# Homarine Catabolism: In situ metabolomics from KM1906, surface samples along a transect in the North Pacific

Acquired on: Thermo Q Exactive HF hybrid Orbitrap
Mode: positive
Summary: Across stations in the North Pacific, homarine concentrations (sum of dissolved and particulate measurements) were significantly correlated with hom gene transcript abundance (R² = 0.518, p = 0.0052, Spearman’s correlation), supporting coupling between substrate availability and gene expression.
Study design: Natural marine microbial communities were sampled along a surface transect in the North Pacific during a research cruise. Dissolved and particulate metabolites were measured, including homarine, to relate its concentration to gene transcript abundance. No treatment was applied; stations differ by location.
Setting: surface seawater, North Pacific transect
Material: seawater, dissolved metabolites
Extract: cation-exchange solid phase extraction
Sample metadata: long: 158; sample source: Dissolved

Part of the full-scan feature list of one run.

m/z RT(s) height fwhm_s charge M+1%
180.102 520 4.7e4 20 - -
185.068 520 4.7e4 25 - -
166.087 520 3.1e4 26 - -
217.119 520 2.1e4 29 - -
357.099 520 2.0e4 15 - -
112.040 521 2.6e4 24 - -
129.103 521 2.6e4 35 - -
173.092 521 2.4e4 22 - -
188.948 521 1.7e4 5 - -
259.170 522 1.8e4 7 - -
89.060 522 1.6e4 6 - -
130.134 522 1.6e4 37 - -
107.061 524 2.2e4 26 - -
139.112 524 1.7e4 9 - -
129.066 525 2.4e4 27 - -
95.019 525 1.5e4 16 - -
115.051 526 2.0e4 25 - -
186.149 526 1.9e4 25 - -
125.130 527 5.8e4 17 - -
235.081 527 5.8e4 133 - -
316.189 527 3.2e4 35 - -
170.101 528 3.7e4 17 - -
79.125 528 1.9e4 11 - -
436.343 528 1.7e4 38 - -
275.104 528 1.7e4 29 - -
318.028 528 1.6e4 9 - -
251.985 528 1.5e4 8 - -
156.077 528 1.5e4 21 - -
157.170 529 1.6e4 17 - -
120.066 529 8.4e4 19 - -
291.069 529 2.2e4 37 - -
239.103 529 1.5e4 13 - -
397.916 530 2.0e4 39 - -
479.865 530 1.8e4 26 - -
229.082 531 2.2e4 18 - -
106.972 532 1.6e4 34 - -
556.843 533 2.4e4 28 - -
438.830 533 2.3e4 32 - -
430.025 533 2.1e4 29 - -
198.149 533 2.0e4 160 - -
284.295 533 1.9e4 27 - -
384.359 533 1.9e4 31 - -
357.099 533 1.8e4 30 - -
102.067 533 1.7e4 15 - -
128.071 533 1.6e4 14 - -
313.176 535 1.7e4 7 - -
168.946 536 4.8e4 34 - -
89.060 536 1.9e4 16 - -
240.919 537 4.7e4 34 - -
255.021 537 2.3e4 17 - -
192.123 537 1.6e4 11 - -
115.076 537 1.5e4 13 - -
213.060 538 8.4e4 18 - -
294.973 538 2.9e4 32 - -
199.127 538 1.9e4 14 - -
243.207 538 1.6e4 60 - -
160.023 538 1.6e4 5 - -
390.965 538 1.6e4 9 - -
140.082 539 2.1e4 86 - -
154.050 540 8.2e4 17 - -
230.049 540 7.5e4 19 - -
224.128 540 4.4e4 20 - -
416.848 540 2.8e4 35 - -
266.101 540 2.0e4 55 - -
266.181 540 1.9e4 5 - -
244.264 540 1.6e4 29 - -
235.042 541 3.9e4 15 - -
161.092 541 3.5e4 19 - -
214.984 541 2.9e4 24 - -
188.027 541 2.8e4 34 - -
279.903 541 2.6e4 38 - -
203.956 541 2.5e4 36 - -
356.280 541 2.0e4 6 - -
231.040 541 2.0e4 14 - -
358.877 541 1.8e4 9 - -
194.103 541 1.8e4 41 - -
243.055 541 1.8e4 45 - -
141.091 541 1.7e4 19 - -
227.075 541 1.7e4 14 - -
300.885 542 5.5e4 38 - -
315.921 542 2.2e4 40 - -
422.870 542 1.7e4 15 - -
127.051 543 4.4e4 19 - -
151.097 543 1.7e4 36 - -
228.160 544 2.0e4 17 - -
114.067 544 1.9e4 40 - -
107.061 544 1.8e4 14 - -
140.021 544 1.6e4 33 - -
198.128 544 1.5e4 26 - -
164.982 545 1.6e4 36 - -
212.033 546 4.4e4 36 - -
378.863 546 3.2e4 30 - -
178.123 546 2.7e4 108 - -
395.054 546 2.3e4 13 - -
224.992 546 2.1e4 16 - -
106.066 546 1.8e4 37 - -
73.085 546 1.8e4 25 - -
136.062 546 1.7e4 32 - -
144.928 547 5.8e4 43 - -
145.097 547 3.0e4 23 - -
118.050 547 2.7e4 18 - -
124.112 547 2.1e4 24 - -
319.055 547 1.7e4 16 - -
217.045 547 1.5e4 9 - -
188.948 547 1.5e4 27 - -
195.000 548 5.8e4 13 - -
137.984 548 4.9e4 40 - -
104.107 548 4.6e4 54 - -
280.900 548 2.9e4 32 - -
135.017 548 2.6e4 11 - -
230.065 548 1.6e4 43 - -
100.040 548 4.9e4 20 - -
162.929 548 3.1e4 34 - -
142.004 548 1.6e4 27 - -
356.881 549 8.2e4 39 1 26
195.121 549 4.8e4 23 - -
234.918 549 4.4e4 31 - -
120.096 549 3.1e4 14 - -
96.958 549 3.1e4 14 - -
106.075 549 2.4e4 156 - -
338.870 550 3.1e4 39 - -
182.048 550 2.5e4 85 - -
275.928 550 2.2e4 35 - -
205.947 550 2.0e4 12 - -
164.141 550 1.9e4 14 - -
161.983 550 1.9e4 16 - -
110.061 550 1.9e4 51 - -
201.092 550 1.7e4 9 - -
167.079 551 3.7e4 16 - -
202.922 551 3.0e4 25 - -
256.118 551 2.4e4 17 - -
160.023 551 2.1e4 17 - -
95.019 552 1.6e4 14 - -
152.071 553 6.9e4 28 - -
76.103 553 6.0e4 17 - -
373.095 553 3.1e4 22 - -
209.016 553 2.1e4 10 - -
475.894 553 1.9e4 44 - -
225.135 553 1.5e4 17 - -
87.064 554 1.6e4 8 - -
144.081 554 1.6e4 7 - -
157.170 554 1.5e4 23 - -
168.066 555 2.3e4 21 - -
213.160 555 2.1e4 13 - -
140.021 555 1.8e4 7 - -
343.154 555 1.8e4 73 - -
230.085 555 1.8e4 44 - -
116.053 555 1.7e4 9 - -
170.118 555 1.6e4 14 - -
278.893 556 1.6e4 6 - -
414.840 557 2.1e4 5 - -
313.176 557 1.7e4 22 - -
354.873 557 1.6e4 5 - -
244.061 558 2.3e4 20 - -
418.153 558 1.9e4 15 - -
184.061 558 1.9e4 25 - -
109.065 558 1.7e4 9 - -
311.905 558 1.6e4 6 - -
125.096 558 1.6e4 25 - -
71.050 558 1.5e4 17 - -
237.936 559 2.6e4 14 - -
226.108 560 4.1e4 50 - -
520.356 560 2.1e4 25 - -
213.094 560 1.7e4 15 - -
140.144 560 1.7e4 13 - -
215.089 561 2.9e4 6 - -
202.108 561 1.5e4 20 - -
156.984 563 4.7e4 24 - -
196.865 563 4.5e4 27 - -
112.040 563 2.2e4 17 - -
217.118 563 2.2e4 20 - -
288.156 563 1.7e4 13 - -
202.144 563 1.5e4 15 - -
200.008 564 2.8e4 17 - -
209.987 564 2.2e4 15 - -
125.082 565 1.6e4 9 - -
183.161 565 3.3e4 101 - -
123.972 565 2.2e4 22 - -
276.145 565 1.8e4 8 - -
244.118 567 5.4e4 73 - -
458.847 567 2.8e4 33 - -
153.091 567 2.3e4 72 - -
158.081 567 2.1e4 72 - -
136.062 567 1.9e4 45 - -
720.020 567 1.8e4 5 - -
314.780 567 1.8e4 19 - -
257.153 567 4.7e4 27 - -
121.975 567 4.3e4 25 - -
254.824 567 3.3e4 23 - -
258.818 567 2.6e4 23 - -
718.023 567 2.2e4 7 - -
97.065 567 2.1e4 241 - -
173.916 567 2.0e4 22 - -
378.906 567 1.6e4 21 - -
263.952 567 1.6e4 19 - -
175.913 567 1.6e4 22 - -
715.064 567 1.5e4 7 - -
148.035 568 6.1e4 37 - -
96.922 568 5.0e4 26 - -
143.082 568 4.0e4 40 - -
407.953 568 2.8e4 23 - -
196.955 568 1.9e4 11 - -
220.031 568 1.8e4 10 - -
179.933 568 1.7e4 11 - -
122.072 568 1.6e4 68 - -
144.081 568 1.6e4 12 - -
114.067 568 1.6e4 18 - -
349.995 569 5.4e4 28 - -
140.904 569 5.0e4 26 - -
214.943 569 3.9e4 25 - -
409.950 569 2.5e4 25 - -
241.004 569 2.2e4 33 - -
104.024 569 2.1e4 17 - -
289.176 569 2.0e4 52 - -
141.984 569 1.9e4 70 - -
97.017 570 7.5e4 118 - -
231.875 570 3.1e4 22 - -
115.051 570 3.0e4 21 - -
69.045 570 2.8e4 25 - -
213.094 570 2.2e4 8 - -
123.056 570 2.1e4 63 - -
96.033 570 2.0e4 72 - -
143.107 570 1.9e4 15 - -
198.918 570 1.8e4 26 - -
87.064 570 1.6e4 41 - -
139.112 570 1.6e4 18 - -
384.359 570 1.6e4 27 - -
291.831 570 1.5e4 18 - -
390.964 570 1.5e4 12 - -
138.907 571 7.3e4 24 - -
198.011 571 5.5e4 24 - -
233.872 571 3.7e4 17 - -
205.993 571 3.4e4 24 - -
216.940 571 2.7e4 22 - -
191.128 571 2.1e4 4 - -
516.806 571 1.8e4 17 - -
136.076 571 1.8e4 28 - -
84.081 571 1.7e4 11 - -
198.862 572 4.6e4 25 - -
256.821 572 4.2e4 23 - -
216.095 572 3.5e4 52 - -
166.086 572 3.3e4 13 - -
219.941 572 2.0e4 14 - -
158.981 572 2.0e4 23 - -
556.843 572 1.8e4 21 - -
206.103 572 1.7e4 22 - -
188.948 572 1.7e4 12 - -
141.091 572 1.6e4 21 - -
198.113 572 1.6e4 19 - -
95.050 573 8.4e4 79 - -
256.264 573 5.0e4 262 - -
351.991 573 3.7e4 28 - -
147.077 573 1.8e4 16 - -
102.067 573 1.7e4 32 - -
111.081 573 1.7e4 11 - -
156.102 573 1.7e4 6 - -
227.201 573 1.6e4 9 - -
243.134 573 1.6e4 12 - -
101.108 574 3.9e4 68 - -
189.015 574 2.8e4 12 - -
193.134 574 2.0e4 47 - -
156.991 575 6.0e4 4 - -
154.086 575 1.8e4 20 - -
213.160 575 1.5e4 6 - -
200.859 576 2.2e4 23 - -
133.061 576 1.8e4 22 - -
117.103 576 1.7e4 54 - -
141.030 577 2.6e4 15 - -
285.201 577 1.9e4 22 - -
126.066 577 1.8e4 18 - -
125.082 577 1.6e4 24 - -
294.033 578 4.5e4 31 - -
251.985 578 2.3e4 29 - -
170.118 578 1.6e4 9 - -
173.092 578 1.5e4 16 - -
284.295 579 2.0e4 36 - -
151.097 579 1.8e4 25 - -
130.134 579 1.7e4 21 - -
239.128 579 1.6e4 9 - -
261.144 580 2.2e4 14 - -
414.839 581 2.3e4 11 - -
476.858 581 1.9e4 32 - -
152.128 581 1.8e4 8 - -
198.185 581 1.8e4 35 - -
130.061 581 1.7e4 18 - -
122.060 581 1.7e4 6 - -
116.127 581 1.5e4 27 - -
151.062 582 6.0e4 14 - -
304.248 582 2.2e4 151 - -
174.994 582 2.1e4 31 - -
334.854 582 1.6e4 7 - -
680.481 582 1.5e4 10 - -
276.895 583 4.8e4 17 - -
399.109 583 2.6e4 40 - -
311.905 583 1.9e4 19 - -
149.014 583 1.9e4 13 - -
213.094 583 1.8e4 33 - -
187.144 584 5.3e4 17 - -
336.862 584 3.0e4 20 - -
473.898 584 2.1e4 39 - -
107.061 584 1.9e4 30 - -
95.019 584 1.8e4 35 - -
120.941 584 1.8e4 11 - -
213.160 584 1.7e4 4 - -
115.087 584 1.7e4 85 - -
125.096 584 1.6e4 12 - -
332.186 584 1.6e4 13 - -
382.130 585 2.6e4 25 - -
115.076 585 1.5e4 13 - -
294.877 585 2.0e4 114 - -
244.264 585 1.7e4 17 - -
113.060 585 1.6e4 11 - -
181.011 586 8.0e4 7 - -
141.074 586 5.9e4 6 - -
124.100 586 1.7e4 13 - -
182.048 587 1.9e4 28 - -
111.081 587 1.7e4 10 - -
106.053 588 1.8e4 35 - -
235.913 588 1.7e4 6 - -
63.027 589 3.6e4 10 - -
179.074 589 1.9e4 18 - -
210.930 589 1.8e4 52 - -
136.047 591 7.3e4 15 - -
167.045 591 2.8e4 17 - -
178.108 592 6.0e4 22 - -
223.037 592 2.5e4 22 - -
227.563 592 2.4e4 68 - -
102.067 592 1.9e4 81 - -
228.123 592 1.9e4 28 - -
157.170 592 1.7e4 27 - -
251.985 592 1.7e4 45 - -
224.071 592 1.7e4 22 - -
477.870 592 1.5e4 14 - -
184.035 593 6.2e4 15 - -
261.121 593 5.1e4 144 - -
206.017 593 2.4e4 15 - -
245.021 593 2.0e4 8 - -
155.118 593 1.9e4 40 - -
411.990 593 1.8e4 41 - -
143.107 593 1.6e4 8 - -
105.069 595 1.6e4 51 - -
239.128 595 1.6e4 23 - -
160.133 596 3.6e4 13 - -
235.913 596 2.1e4 31 - -
223.960 596 1.9e4 17 - -
146.118 597 8.5e4 14 - -
360.852 597 2.1e4 15 - -
360.181 597 2.0e4 16 - -
274.910 597 1.9e4 28 - -
112.095 597 1.9e4 51 - -
171.068 597 1.9e4 14 - -
360.324 597 1.9e4 5 - -
289.249 597 1.5e4 13 - -
162.053 598 3.9e4 13 - -
212.033 598 3.9e4 53 - -
126.053 598 3.5e4 60 - -
256.059 598 2.9e4 49 - -
170.076 598 2.6e4 17 - -
430.025 598 2.0e4 40 - -
140.107 598 1.7e4 22 - -
273.145 598 1.6e4 17 - -
188.128 598 1.5e4 17 - -
233.915 599 2.1e4 54 - -
392.961 599 1.9e4 7 - -
105.034 599 1.8e4 37 - -
142.004 599 1.7e4 21 - -
213.036 600 4.4e4 14 - -
208.935 600 4.1e4 180 - -
152.046 600 3.5e4 17 - -
125.082 600 1.9e4 21 - -
219.936 600 1.7e4 11 - -
381.298 600 2.2e4 27 - -
182.045 600 1.9e4 12 - -
158.118 600 1.8e4 48 - -
136.076 600 1.6e4 15 - -
166.054 600 1.6e4 11 - -
288.290 601 2.4e4 113 - -
130.134 601 2.1e4 16 - -
186.149 601 2.1e4 154 - -
479.865 601 1.9e4 43 - -
226.035 601 1.9e4 23 - -
574.854 601 1.9e4 9 - -
212.165 601 1.7e4 51 - -
115.076 601 1.5e4 16 - -
158.986 601 1.5e4 10 - -
196.061 602 4.8e4 17 - -
188.092 602 2.1e4 19 - -
400.974 602 1.8e4 12 - -
239.026 603 3.3e4 16 - -
230.917 603 3.1e4 93 - -
188.027 603 2.6e4 57 - -
143.045 604 2.6e4 18 - -
266.101 604 2.5e4 51 - -
680.481 604 1.9e4 40 - -
166.975 605 2.3e4 35 - -
230.085 605 1.8e4 41 - -
156.150 605 1.5e4 6 - -
77.039 606 2.1e4 12 - -
253.005 606 1.8e4 14 - -
261.144 606 1.6e4 14 - -
